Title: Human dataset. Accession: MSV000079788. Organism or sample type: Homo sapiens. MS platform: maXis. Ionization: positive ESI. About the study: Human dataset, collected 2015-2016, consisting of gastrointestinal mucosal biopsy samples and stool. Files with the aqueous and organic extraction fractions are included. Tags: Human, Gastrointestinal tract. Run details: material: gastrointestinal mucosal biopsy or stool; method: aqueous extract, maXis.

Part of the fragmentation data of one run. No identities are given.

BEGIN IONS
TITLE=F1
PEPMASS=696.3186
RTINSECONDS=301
694.2946 29
473.2029 27
462.2560 44
400.1864 27
395.1634 27
328.2051 26
267.1018 27
242.1838 27
227.0955 25
226.1535 41
226.1172 26
217.1321 38
215.1022 25
213.0856 34
212.1048 40
201.1217 75
186.0918 35
183.1149 33
172.0728 27
171.1114 46
167.0856 39
159.0893 29
136.0749 37
130.0686 27
129.1018 100
120.0786 72
110.0711 47
102.0520 27
END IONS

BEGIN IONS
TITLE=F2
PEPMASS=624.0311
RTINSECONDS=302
622.0287 100
558.0134 4
540.0045 12
477.9881 5
475.9914 3
455.9846 3
415.9706 2
413.9757 2
393.9685 3
END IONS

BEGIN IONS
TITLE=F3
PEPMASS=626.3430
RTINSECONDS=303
626.3458 22
624.0325 33
623.8605 3
623.0306 100
622.0245 9
569.2637 3
559.0189 5
542.0055 6
541.0044 12
540.0057 6
478.9893 4
477.9911 3
476.9910 4
456.9906 4
394.9696 4
393.9700 3
354.9390 3
331.9540 3
325.1876 3
268.1295 4
235.1050 4
213.0856 3
188.1031 3
166.0863 3
144.0724 4
136.0758 3
129.1028 10
120.0790 7
END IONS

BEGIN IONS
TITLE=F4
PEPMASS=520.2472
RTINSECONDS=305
400.1548 14
383.1818 13
382.1817 27
285.1346 23
257.1371 45
251.1492 13
245.1255 13
238.1268 39
237.1234 100
235.1577 15
235.1177 55
219.1123 19
207.1222 24
201.1289 19
194.1127 17
193.0990 24
192.1033 15
187.1081 13
185.1657 13
181.0953 16
174.0914 20
166.0611 18
136.0751 75
129.1016 24
121.0806 12
120.0817 30
110.0699 59
102.0561 29
END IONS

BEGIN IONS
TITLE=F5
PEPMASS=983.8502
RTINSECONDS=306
940.1927 35
832.4529 42
682.8716 43
673.3558 31
451.2681 50
446.2231 31
357.2079 31
350.2208 66
331.1769 29
315.1271 100
312.1523 33
308.1654 31
283.1734 33
282.1557 35
244.0922 89
237.1326 94
226.1208 45
220.1058 59
204.0871 48
201.0862 55
187.1049 32
183.1486 34
167.0642 31
166.0584 53
157.0947 36
141.1006 37
132.1009 33
129.1008 42
END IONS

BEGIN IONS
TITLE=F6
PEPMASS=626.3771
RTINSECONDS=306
624.0305 40
623.0302 100
622.0295 5
559.0110 5
542.0477 2
542.0074 4
541.0052 12
480.2130 2
479.9892 4
478.9958 4
477.9890 4
456.9978 3
413.9703 2
394.9751 3
374.1600 2
331.9561 3
291.9355 3
226.1518 4
226.1104 2
213.0841 3
201.1214 4
199.0708 2
183.1524 2
159.0947 4
133.0839 4
129.1033 5
124.0802 3
110.0702 3
END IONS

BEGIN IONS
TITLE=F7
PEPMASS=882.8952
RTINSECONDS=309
856.4123 9
811.3093 21
757.3415 10
756.3427 15
644.2615 31
643.2574 68
582.2367 19
574.2288 11
573.2257 27
572.2206 100
525.2148 10
503.1915 11
502.1872 27
501.1850 98
474.1914 15
473.1899 50
455.1821 10
389.1032 19
388.1002 96
370.0891 10
360.1059 10
273.0717 42
256.1631 14
250.1222 20
231.0609 31
203.0673 19
158.0438 21
130.0504 10
END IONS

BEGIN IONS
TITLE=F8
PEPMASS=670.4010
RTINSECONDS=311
637.2684 23
622.0248 97
565.2469 23
472.2614 25
405.1772 27
300.1589 23
298.1218 31
295.1399 23
283.1289 24
242.1850 37
226.1546 24
216.1018 39
213.0860 41
200.1359 26
187.1039 26
185.0929 29
177.1079 25
155.0778 23
144.0770 38
134.0885 24
133.0853 100
129.1029 96
121.0841 26
120.0794 65
116.0715 29
110.0729 48
102.0667 39
102.0536 34
END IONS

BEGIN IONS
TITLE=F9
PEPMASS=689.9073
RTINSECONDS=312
656.3723 23
622.0305 25
602.0178 65
540.0033 31
532.2747 23
498.2768 25
473.2449 24
283.1765 34
259.0939 30
241.1437 23
229.1149 24
213.0877 22
199.0746 29
189.0859 23
185.0906 25
183.1115 24
177.1085 44
171.1101 23
166.0952 26
159.0916 26
144.0740 29
136.0742 28
133.0852 63
129.1006 100
129.0647 22
120.0790 67
110.0713 38
102.0567 39
END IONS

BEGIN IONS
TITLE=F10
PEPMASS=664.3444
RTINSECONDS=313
623.0300 24
622.1108 12
622.0263 100
606.3301 11
584.2962 13
510.2526 15
494.2541 11
480.2405 14
450.1727 12
399.2066 11
297.1820 11
233.1486 15
229.1160 11
226.1572 19
213.1567 12
213.0874 15
203.0647 13
201.1223 12
191.1160 24
187.1002 12
177.1105 16
159.0906 21
136.0751 12
129.1011 46
129.0630 11
120.0816 29
110.0691 18
102.0499 13
END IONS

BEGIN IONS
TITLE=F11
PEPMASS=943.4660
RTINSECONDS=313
943.4613 35
626.3047 27
608.2940 34
553.2661 10
513.2197 12
495.2113 20
494.2496 14
479.2383 13
477.2489 12
466.2423 9
465.2355 29
462.2365 11
461.2264 18
392.1993 16
366.1453 9
348.1935 12
348.1402 26
318.1678 100
300.1620 14
282.1487 12
279.1168 47
259.0995 10
251.1235 28
199.1075 31
171.1154 11
136.0768 18
129.1015 15
120.0807 34
END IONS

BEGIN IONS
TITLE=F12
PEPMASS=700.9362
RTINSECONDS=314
503.3066 36
501.3053 32
442.2397 32
329.1577 31
262.1520 34
260.1050 49
235.1150 32
226.1560 44
224.1028 33
201.1245 63
187.1107 37
183.1506 38
182.0613 37
181.0987 49
177.1140 33
169.1339 50
166.0900 30
157.1023 30
155.1025 34
143.1199 43
143.0818 30
136.0739 55
133.0871 76
129.1017 100
120.0807 69
110.0722 56
102.0689 36
102.0556 30
END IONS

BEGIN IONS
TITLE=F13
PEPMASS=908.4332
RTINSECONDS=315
905.4379 14
756.3624 30
644.2755 14
643.2764 52
630.3024 19
573.2410 27
572.2379 53
502.2001 18
501.1959 69
473.2017 42
458.2439 13
389.1107 16
388.1093 100
370.0967 17
344.2201 19
343.2169 40
284.2054 13
273.0794 29
272.1802 17
260.1133 16
256.1740 22
231.0667 43
203.0718 14
185.1725 13
185.1338 19
158.0493 23
129.1057 43
120.0832 12
END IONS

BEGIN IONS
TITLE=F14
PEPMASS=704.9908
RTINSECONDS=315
669.4257 18
668.9236 19
604.4008 13
383.1662 12
373.1986 23
304.1219 15
300.1272 19
260.1137 69
251.1571 13
244.0987 13
243.0870 14
240.1412 17
215.1444 27
214.1616 19
209.0970 13
203.0721 14
201.1289 17
197.1341 20
187.1486 48
186.1286 22
175.1241 17
157.1008 12
149.0779 32
136.0791 41
129.1059 100
120.0840 18
110.0743 18
104.0558 22
END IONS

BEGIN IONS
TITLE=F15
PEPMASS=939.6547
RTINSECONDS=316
797.5104 11
797.0101 12
732.9716 14
731.9456 11
674.9044 12
668.9256 15
619.3444 15
520.2708 13
401.1765 18
383.1664 13
373.2000 36
344.1895 19
300.1250 23
261.1664 12
261.1161 16
260.1130 100
244.0981 12
243.1399 24
243.0857 14
242.1559 10
215.1447 31
201.1284 19
187.1488 55
186.1286 11
149.0782 22
136.0782 13
129.1051 62
104.0557 25
END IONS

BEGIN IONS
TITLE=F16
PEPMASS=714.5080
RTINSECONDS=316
661.9368 10
661.4366 13
373.2064 24
304.1275 12
300.1316 15
261.1219 12
260.1186 57
251.1614 11
244.1052 10
243.1454 10
240.1446 11
215.1489 22
214.1642 11
203.0756 10
201.1328 21
200.1485 10
197.1371 12
187.1529 39
186.1328 20
183.1208 11
157.1043 11
149.0812 24
136.0822 40
129.1085 100
120.0858 21
110.0766 20
104.0581 21
102.0597 20
END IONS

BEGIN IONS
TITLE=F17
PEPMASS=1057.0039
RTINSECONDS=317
903.0605 9
674.9171 11
665.9111 8
619.3580 8
520.2880 11
401.1864 11
383.1735 10
375.2581 8
374.2109 15
373.2093 46
358.1803 12
345.2042 8
344.1967 21
300.1318 18
261.1702 11
261.1206 21
260.1186 100
243.1458 17
229.1278 13
215.1480 29
211.1157 8
201.1318 15
197.1363 8
187.1519 29
175.1280 9
149.0808 41
129.1083 39
104.0580 16
END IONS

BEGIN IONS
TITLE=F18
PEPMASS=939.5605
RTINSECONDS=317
797.0221 15
732.9885 15
669.4362 12
668.9387 19
604.4099 12
520.2813 14
401.1843 17
383.1743 17
373.2065 43
344.1981 21
300.1328 33
282.1230 13
261.1720 13
261.1212 18
260.1185 100
244.1027 14
243.1462 12
243.0913 18
240.1462 15
229.1285 16
215.1488 36
201.1328 23
187.1522 47
185.0999 12
175.1268 13
149.0812 35
129.1081 66
104.0573 19
END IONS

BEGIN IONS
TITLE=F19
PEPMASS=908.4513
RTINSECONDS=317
501.2072 10
480.3024 11
458.2210 12
358.1691 20
329.1611 26
259.1066 13
258.1198 30
257.2063 10
249.1340 10
244.1027 10
242.1982 16
240.1452 13
240.1090 39
233.1760 21
212.1116 11
209.1036 13
186.1339 11
159.0991 30
155.1254 11
136.0823 32
130.0716 11
130.0565 12
129.1082 100
129.0699 10
120.0867 42
110.0763 20
104.0584 16
102.0589 13
END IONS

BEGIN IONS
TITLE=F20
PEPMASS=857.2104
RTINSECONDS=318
854.5464 18
790.0146 28
726.4599 16
725.9597 23
661.9402 17
661.4359 17
401.1868 15
383.1759 19
373.2078 33
344.1989 20
304.1260 15
300.1322 15
261.1204 17
260.1186 100
243.0907 20
242.1610 15
215.1494 31
209.1023 15
201.1329 27
197.1359 15
187.1529 61
186.1344 20
185.1019 16
149.0811 23
136.0805 27
129.1085 81
120.0860 19
104.0573 24
END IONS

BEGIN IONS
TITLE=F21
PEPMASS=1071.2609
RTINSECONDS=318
903.0562 12
731.9686 12
619.3530 19
520.2828 15
471.2790 17
443.2703 14
383.1762 12
373.2077 41
358.1827 14
344.1959 18
342.2180 14
282.1201 11
262.1776 13
261.1209 15
260.1181 100
244.1057 11
243.1431 22
229.1288 15
228.1808 12
215.1491 32
187.1549 22
186.1347 16
185.0990 17
149.0814 26
130.1130 13
129.1083 46
120.0873 12
104.0571 23
END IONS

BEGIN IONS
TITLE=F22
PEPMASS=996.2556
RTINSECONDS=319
899.0663 9
835.5026 9
709.7643 8
608.4036 9
558.2297 8
480.3075 9
458.2088 17
358.1709 14
330.1650 9
329.1616 34
284.1375 11
258.1209 42
257.2112 17
249.1336 11
243.1538 9
242.1970 14
240.1087 53
226.1278 9
201.0962 8
186.1327 15
159.0992 25
136.0811 20
130.1111 12
129.1087 100
129.0715 18
120.0866 23
110.0768 19
101.0750 12
END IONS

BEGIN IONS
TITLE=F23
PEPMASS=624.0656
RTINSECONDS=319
622.0613 100
558.0428 4
540.0327 11
478.0127 5
476.0157 2
456.0088 2
END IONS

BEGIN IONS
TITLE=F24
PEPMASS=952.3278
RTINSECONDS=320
854.0330 18
790.5086 15
789.9941 16
726.4516 16
725.9441 15
619.3441 15
514.2623 15
400.2687 15
373.2010 39
344.1918 16
300.1278 26
261.1147 15
260.1129 100
243.1428 34
229.1252 26
215.1465 42
209.0972 15
201.1292 31
195.1196 20
187.1493 47
186.1328 25
185.0961 16
149.0805 30
136.0794 19
129.1056 64
120.0854 17
104.0556 29
102.0560 16
END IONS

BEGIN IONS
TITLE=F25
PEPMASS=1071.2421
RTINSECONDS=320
1017.0984 14
854.0284 14
772.9768 15
674.9125 17
665.8939 15
619.3416 19
594.3436 15
375.2094 15
374.2039 15
373.2006 44
344.1917 15
304.1188 14
262.1088 16
261.1653 16
260.1145 100
243.1436 15
243.0851 16
240.1402 14
215.1463 23
212.1065 17
209.1010 22
201.1292 17
187.1480 29
185.0969 18
173.1344 15
149.0781 32
129.1066 53
104.0581 19
END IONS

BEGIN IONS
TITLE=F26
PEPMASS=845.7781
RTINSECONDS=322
796.9894 20
733.4735 24
732.9584 24
669.4135 32
668.9161 21
383.1593 17
373.1945 31
300.1206 39
282.1117 21
260.1099 94
243.1372 24
243.0832 25
242.1547 18
240.1372 20
229.1212 29
215.1420 44
201.1250 38
200.1415 18
197.1319 21
187.1460 65
186.1246 37
157.1003 32
143.1187 19
136.0774 33
129.1043 100
120.0822 39
110.0717 17
104.0546 27
END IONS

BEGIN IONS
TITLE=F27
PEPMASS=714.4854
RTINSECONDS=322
358.1584 13
300.1243 8
261.1639 9
260.1100 17
244.0962 7
240.1376 13
240.1023 11
235.1121 9
233.1684 16
229.1209 8
226.1221 8
209.0943 8
201.1254 12
201.0899 8
187.1466 11
186.1272 10
173.1293 10
159.0933 21
155.0833 12
136.0772 33
130.1079 9
130.0495 9
129.1035 100
129.0670 8
120.0826 60
110.0719 15
104.0544 8
102.0567 11
END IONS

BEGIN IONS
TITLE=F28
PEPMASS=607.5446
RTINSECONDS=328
467.1956 18
466.1984 48
454.6770 18
446.2506 41
421.1615 20
398.1751 19
386.1719 20
312.1538 19
295.1825 20
292.1328 33
280.1381 38
266.1209 22
248.1603 32
244.1261 19
226.1548 19
209.1025 96
207.1131 30
201.1217 42
192.0752 49
187.1058 35
181.1030 46
173.0894 30
136.0741 100
130.0840 21
129.0990 38
120.0816 80
112.0844 25
110.0697 31
END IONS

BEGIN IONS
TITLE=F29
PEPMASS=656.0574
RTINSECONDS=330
534.3472 21
507.2615 18
415.2108 20
400.2602 19
394.1812 21
284.1920 18
283.1575 23
259.0968 25
226.1553 55
215.1040 18
209.1022 21
201.1293 22
197.1264 20
185.1267 20
166.0568 26
159.1099 27
159.0826 18
157.0933 20
147.1138 35
136.0744 100
131.1172 24
130.0871 22
130.0516 26
129.1015 62
120.0790 32
113.0676 24
110.0717 24
107.0602 18
END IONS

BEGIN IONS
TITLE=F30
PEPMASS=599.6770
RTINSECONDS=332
599.6691 15
526.2926 15
493.2739 15
481.2523 19
419.2237 21
409.1977 17
379.1483 17
364.7082 17
347.9890 15
313.1472 15
288.1523 23
283.1487 15
254.1405 19
251.1025 19
217.1260 21
211.1457 16
200.1381 17
178.1157 23
177.1107 100
169.1322 17
166.0895 37
160.0414 15
144.0765 50
134.0864 20
133.0847 75
129.0996 23
124.0795 21
113.0469 16
END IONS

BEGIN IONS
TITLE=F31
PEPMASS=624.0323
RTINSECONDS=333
624.0309 2
622.0290 100
558.0148 4
540.0049 12
477.9875 6
475.9925 3
455.9849 3
413.9756 2
393.9687 3
331.9528 2
END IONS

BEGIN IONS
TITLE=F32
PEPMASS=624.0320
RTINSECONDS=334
622.0291 100
558.0153 4
540.0057 12
477.9885 5
475.9924 3
455.9865 2
415.9728 2
413.9753 2
393.9694 3
END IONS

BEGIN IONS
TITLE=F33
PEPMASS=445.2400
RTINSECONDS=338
445.2393 100
442.7389 9
399.6730 11
399.2400 9
396.7021 9
393.7068 10
387.2339 45
387.1946 10
377.2076 9
375.1797 10
343.8113 8
324.1034 9
320.9797 8
313.2068 9
284.1426 9
267.8964 9
267.0771 8
251.8917 10
243.0552 13
207.0497 9
197.0566 10
189.0176 12
178.8977 11
163.0397 8
157.0649 9
128.0258 8
110.0448 9
104.0564 9
END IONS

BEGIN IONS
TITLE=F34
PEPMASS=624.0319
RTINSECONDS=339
624.0320 3
622.0288 100
558.0151 4
540.0046 11
477.9885 4
475.9922 2
455.9844 3
393.9698 3
END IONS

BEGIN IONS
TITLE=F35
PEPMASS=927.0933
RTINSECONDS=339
885.3724 15
685.3009 33
615.2687 28
614.2657 32
544.2262 29
543.2271 63
515.2263 19
499.2465 15
431.1442 21
430.1447 100
412.1304 13
343.2079 33
301.1003 58
284.1926 34
259.0923 63
257.1638 17
256.1636 21
241.0855 20
231.0992 17
229.1186 14
200.1043 14
183.1486 26
172.0585 58
144.0648 19
136.0733 30
129.1015 36
120.0786 24
102.0536 18
END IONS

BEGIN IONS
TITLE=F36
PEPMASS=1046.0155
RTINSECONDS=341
1046.0129 100
980.0757 25
680.3356 21
639.3714 24
606.2289 18
534.2926 17
479.2170 20
463.1794 23
447.2589 20
446.2576 53
428.2409 19
359.1567 19
293.1015 17
283.1479 18
265.1168 20
248.1581 37
212.1028 21
201.1185 21
200.1033 20
197.1228 22
185.0907 18
183.1443 18
172.1119 19
171.0755 19
159.0910 29
155.0833 19
136.0760 39
120.0805 53
END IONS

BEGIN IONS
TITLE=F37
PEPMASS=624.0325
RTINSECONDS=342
624.0330 3
622.0295 100
558.0147 4
540.0049 12
477.9877 4
475.9925 2
455.9857 2
413.9755 2
393.9688 3
END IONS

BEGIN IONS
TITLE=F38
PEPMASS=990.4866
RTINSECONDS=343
988.5234 37
677.3789 32
643.2994 33
593.8295 42
543.2659 34
465.2307 30
430.1464 40
415.2426 32
411.1766 36
371.1834 31
353.1774 39
319.1738 34
318.1614 79
312.1549 32
303.1546 30
240.1324 38
228.1327 39
199.1065 86
198.1235 38
181.0944 35
173.1230 77
159.0922 54
143.1165 34
136.0740 61
129.1010 92
120.0800 56
110.0706 100
101.0702 31
END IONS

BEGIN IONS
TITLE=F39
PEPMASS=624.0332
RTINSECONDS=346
622.0292 100
558.0147 4
540.0046 13
477.9882 4
475.9926 3
455.9860 3
415.9698 2
413.9751 2
393.9703 3
END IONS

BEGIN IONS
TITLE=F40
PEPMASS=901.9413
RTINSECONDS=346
813.4058 26
683.3331 30
638.3179 25
612.2970 49
571.2803 27
541.2584 83
470.2274 30
407.1917 82
357.1778 29
345.2023 25
341.1795 69
314.1779 28
313.1820 37
258.1089 25
242.1142 99
233.1618 29
186.0960 24
185.0933 51
173.0903 27
159.0899 34
157.0631 29
155.0823 26
129.1012 100
129.0664 39
120.0815 53
115.0861 26
110.0687 55
104.0538 33
END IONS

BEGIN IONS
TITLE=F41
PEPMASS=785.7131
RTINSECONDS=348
625.3298 22
550.2628 24
379.1805 24
358.1684 22
329.1706 22
326.1739 24
285.1554 27
265.1185 50
262.1190 29
247.0814 23
242.1446 23
240.1355 23
237.1313 31
234.1246 22
226.1172 40
215.1403 25
213.0863 40
212.1394 44
183.1525 22
170.0588 22
159.0879 46
157.0943 45
143.0743 22
136.0750 58
129.1011 75
120.0788 100
110.0727 34
101.0695 39
END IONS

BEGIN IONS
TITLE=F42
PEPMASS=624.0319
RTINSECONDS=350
624.0315 2
622.0289 100
558.0147 4
540.0053 12
477.9874 5
475.9920 3
455.9850 2
413.9754 2
393.9691 4
END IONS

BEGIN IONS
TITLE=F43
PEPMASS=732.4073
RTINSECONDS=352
699.3785 26
414.2360 32
283.1396 26
272.1613 52
266.1415 25
240.1357 29
238.1180 25
230.1138 27
226.1519 29
226.1223 36
215.1367 33
213.0846 27
212.1031 25
211.1428 25
201.1216 28
200.1393 33
195.1111 33
186.1240 39
185.1296 26
173.1281 41
159.0919 30
136.0743 74
130.0692 25
129.1019 72
129.0642 33
120.0806 100
110.0726 32
102.0534 32
END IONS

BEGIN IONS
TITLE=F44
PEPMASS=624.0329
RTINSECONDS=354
624.0332 3
622.0294 100
558.0155 4
540.0048 13
477.9879 5
475.9917 3
455.9861 3
413.9769 2
393.9698 3
END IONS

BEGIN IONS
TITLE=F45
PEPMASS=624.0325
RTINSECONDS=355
624.0320 2
622.0296 100
558.0148 4
540.0054 12
477.9892 6
475.9917 3
455.9860 3
415.9718 2
393.9700 3
END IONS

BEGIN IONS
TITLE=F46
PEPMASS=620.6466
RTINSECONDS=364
558.0164 31
541.0080 8
540.0051 100
478.9866 5
477.9879 35
475.9922 20
457.9815 8
455.9867 16
415.9717 15
413.9760 14
411.9814 4
395.9628 5
393.9700 22
373.9630 5
371.9686 3
353.9540 7
352.9438 4
351.9599 9
333.9491 5
331.9527 15
329.9580 5
291.9385 4
290.9268 6
289.9424 5
287.9463 4
274.9325 4
269.9361 6
125.9907 4
END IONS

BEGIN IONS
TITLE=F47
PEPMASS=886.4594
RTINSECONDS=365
665.3206 16
642.3893 15
590.2710 16
425.3116 20
397.3174 23
326.2452 41
312.2293 20
284.1284 20
243.1304 16
228.1754 24
227.1748 100
226.1530 34
213.0830 19
203.0984 16
201.1248 21
199.1795 38
199.1420 23
199.0678 17
197.1303 18
187.0806 16
185.1628 16
159.0918 34
136.0739 46
130.0628 16
129.1011 46
120.0804 43
110.0699 28
104.0525 20
END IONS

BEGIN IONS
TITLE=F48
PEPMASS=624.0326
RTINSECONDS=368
624.0319 2
622.0293 100
558.0156 4
540.0051 13
477.9890 5
475.9926 3
455.9857 3
415.9707 2
393.9698 3
END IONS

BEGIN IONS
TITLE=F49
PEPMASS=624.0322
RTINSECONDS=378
622.0298 100
558.0140 4
540.0057 11
477.9890 4
475.9929 3
455.9861 2
393.9706 3
END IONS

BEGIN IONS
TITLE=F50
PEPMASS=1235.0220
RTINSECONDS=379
972.4876 20
972.0056 27
764.4111 19
763.9068 26
588.3206 26
490.2516 21
489.2487 25
471.2555 24
462.2575 21
461.2558 21
454.2241 23
418.1575 23
400.1462 27
376.1691 82
341.1438 63
233.1643 21
230.1118 33
229.0997 88
217.0819 26
201.1051 74
191.1175 24
175.0901 19
159.0936 19
153.1016 40
129.1019 29
121.0855 19
120.0798 100
104.0529 25
END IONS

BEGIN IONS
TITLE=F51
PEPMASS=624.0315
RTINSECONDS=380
622.0298 100
558.0157 4
540.0054 10
477.9882 5
475.9921 2
393.9697 2
END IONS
